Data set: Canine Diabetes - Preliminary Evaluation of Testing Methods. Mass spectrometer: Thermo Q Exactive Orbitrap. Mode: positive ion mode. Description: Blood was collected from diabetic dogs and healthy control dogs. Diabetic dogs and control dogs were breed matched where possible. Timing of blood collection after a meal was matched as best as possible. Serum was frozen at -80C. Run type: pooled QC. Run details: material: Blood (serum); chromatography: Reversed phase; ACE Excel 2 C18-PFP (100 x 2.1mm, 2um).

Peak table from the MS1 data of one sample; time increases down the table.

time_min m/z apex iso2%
3.37 168.063 3.3e5 -
3.38 160.097 2.6e5 -
3.39 140.068 1.4e6 -
3.40 160.108 5.7e5 -
3.40 172.133 2.4e5 -
3.41 146.081 3.8e5 -
3.44 136.953 9.9e5 -
3.55 83.022 3.9e5 -
3.55 263.105 2.3e5 -
3.57 122.556 4.2e5 -
3.58 111.048 4.3e5 -
3.58 113.551 2.8e5 -
3.59 282.119 1.3e6 -
3.59 133.571 8.4e5 -
3.59 176.608 7.1e5 -
3.59 249.075 3.7e5 -
3.59 153.583 3.7e5 -
3.59 145.079 3.4e5 -
3.59 246.042 3.2e5 -
3.59 203.020 3.0e5 -
3.59 233.132 5.1e5 -
3.59 263.093 4.7e5 -
3.59 92.536 4.1e5 -
3.59 70.073 4.1e5 -
3.60 124.566 3.6e5 -
3.60 309.099 1.4e6 -
3.60 253.138 7.4e5 -
3.60 230.069 5.2e5 -
3.60 277.149 3.8e5 -
3.60 102.043 2.7e5 -
3.60 70.013 3.4e5 -
3.61 221.059 3.8e5 -
3.61 173.066 3.7e5 -
3.61 195.060 5.1e5 -
3.61 235.048 4.2e5 -
3.61 92.536 4.1e5 -
3.61 248.080 3.1e5 -
3.63 83.022 3.5e5 -
3.63 169.047 2.5e5 -
3.72 129.055 5.5e5 -
3.77 144.065 2.2e5 -
3.78 221.092 2.8e5 -
4.03 148.097 3.4e5 -
4.03 141.052 7.8e5 -
4.03 120.039 3.2e5 -
4.03 108.531 2.6e5 -
4.03 203.022 2.3e5 -
4.04 119.070 2.7e5 -
4.07 153.052 3.6e5 -
4.17 99.044 4.8e5 -
4.17 262.037 2.8e5 -
4.21 151.096 4.3e5 -
4.21 173.078 1.1e6 -
4.32 145.049 3.2e5 -
4.35 177.102 5.3e5 -
4.35 203.139 3.3e5 -
4.36 139.982 7.3e5 -
4.40 83.022 4.1e5 -
4.61 226.104 5.2e5 -
4.61 125.002 2.8e5 -
4.62 134.987 2.7e5 -
4.62 89.035 2.3e5 -
4.64 115.520 2.6e5 -
4.65 87.044 3.1e5 -
4.65 115.039 8.9e5 -
4.66 124.526 2.9e5 -
4.68 98.984 3.4e5 -
4.74 152.997 2.4e5 -
4.79 166.986 3.1e5 -
4.81 130.965 9.4e5 -
4.81 116.966 5.6e5 -
4.81 120.981 1.4e6 -
4.81 148.976 1.4e6 -
4.81 136.953 1.1e6 -
4.81 164.948 2.4e5 -
4.82 84.960 1.7e6 -
4.82 105.003 2.9e5 -
4.84 140.068 1.2e6 -
4.87 175.047 1.1e6 -
4.96 122.057 1.1e6 -
4.96 126.998 4.3e5 -
5.02 160.096 2.5e5 -
5.04 99.003 3.6e5 -
5.20 189.123 4.3e5 -
5.31 83.022 4.4e5 -
5.45 184.060 2.7e5 -
5.56 128.019 4.9e5 -
5.60 152.070 4.4e5 -
5.83 169.097 2.9e5 -
5.83 248.148 2.4e5 -
5.85 247.128 3.4e5 -
5.85 158.003 5.9e5 -
5.85 122.019 5.4e5 -
5.86 150.014 5.9e5 -
5.86 120.024 3.8e5 -
5.89 431.387 7.2e5 -
5.89 140.143 2.8e5 -
5.90 157.170 6.1e5 -
5.91 433.384 2.3e5 -
5.94 129.044 7.5e5 -
5.96 189.123 5.9e5 -
6.03 90.055 4.1e5 -
6.03 130.008 3.1e5 -
6.08 125.071 2.7e5 -
6.09 137.046 9.0e5 -
6.09 269.087 5.0e5 -
6.09 152.128 2.8e5 -
6.09 116.546 2.6e5 -
6.10 135.101 2.6e5 -
6.10 248.149 2.7e5 -
6.12 251.105 2.4e5 -
6.15 92.522 4.4e5 -
6.16 99.014 2.3e5 -
6.17 171.065 3.1e5 -
6.18 171.112 8.9e5 2
6.18 183.051 6.8e5 -
6.18 144.102 3.5e5 -
6.19 113.964 6.0e5 -
6.20 97.514 2.8e5 -
6.20 241.154 9.8e5 -
6.20 89.507 4.1e5 -
6.21 70.013 1.1e6 -
6.21 180.101 2.9e5 -
6.21 156.138 2.4e5 -
6.21 162.998 4.6e5 -
6.22 77.038 5.7e5 -
6.22 99.014 2.5e5 -
6.22 171.102 1.2e6 -
6.22 250.038 9.9e5 -
6.22 132.003 3.5e5 -
6.23 91.053 4.9e5 -
6.23 210.050 3.7e5 -
6.23 79.054 3.4e5 -
6.23 171.149 2.3e5 -
6.23 103.054 1.9e6 -
6.23 107.049 8.6e5 -
6.23 151.035 3.3e5 -
6.23 104.062 3.3e5 -
6.23 204.041 2.4e5 -
6.24 70.013 1.2e6 -
6.24 263.105 7.6e5 -
6.24 150.063 3.0e5 -
6.24 121.077 2.5e5 -
6.24 165.860 4.3e5 -
6.25 102.128 7.5e5 -
6.25 166.309 4.7e5 -
6.25 89.507 6.0e5 -
6.26 171.064 4.1e5 -
6.26 102.128 8.1e5 -
6.26 211.057 4.9e5 -
6.27 100.033 5.1e5 -
6.27 186.956 2.6e5 -
6.28 118.123 4.9e5 -
6.31 161.597 7.2e5 -
6.32 152.070 1.8e6 -
6.32 345.128 5.5e5 -
6.32 328.102 5.5e5 -
6.32 183.528 2.7e5 -
6.33 204.041 5.7e5 -
6.33 82.537 6.3e5 -
6.34 169.097 8.0e5 -
6.36 167.056 1.7e6 -
6.38 212.091 5.6e5 -
6.39 89.507 4.9e5 -
6.44 135.101 5.7e5 4
6.44 117.091 5.5e5 -
6.44 144.102 8.7e5 -
6.44 152.128 5.4e5 -
6.45 146.117 5.9e5 -
6.45 219.133 6.0e5 -
6.46 185.626 2.7e5 -
6.46 123.080 3.1e5 -
6.47 219.079 3.2e5 -
6.47 128.054 2.6e5 -
6.47 229.639 2.5e5 -
6.47 116.546 4.5e5 -
6.48 192.065 9.3e5 -
6.48 136.076 2.9e5 -
6.48 89.507 5.9e5 -
6.50 202.143 3.3e5 -
6.50 184.040 2.5e5 -
6.50 254.160 2.3e5 -
6.53 193.047 9.0e5 -
6.53 188.091 6.0e5 -
6.53 216.123 4.6e5 -
6.53 171.064 2.3e5 -
6.54 167.056 1.8e6 -
6.54 170.044 7.4e5 -
6.57 187.094 8.5e5 -
6.57 165.112 2.5e5 -
6.59 143.039 4.4e5 -
6.59 99.512 4.1e5 -
6.59 246.144 2.4e5 -
6.61 194.117 1.4e6 -
6.61 171.112 1.8e6 -
6.61 144.102 7.8e5 -
6.62 220.117 1.9e6 1
6.62 89.507 7.0e5 -
6.62 150.049 3.4e5 -
6.62 125.107 2.5e5 -
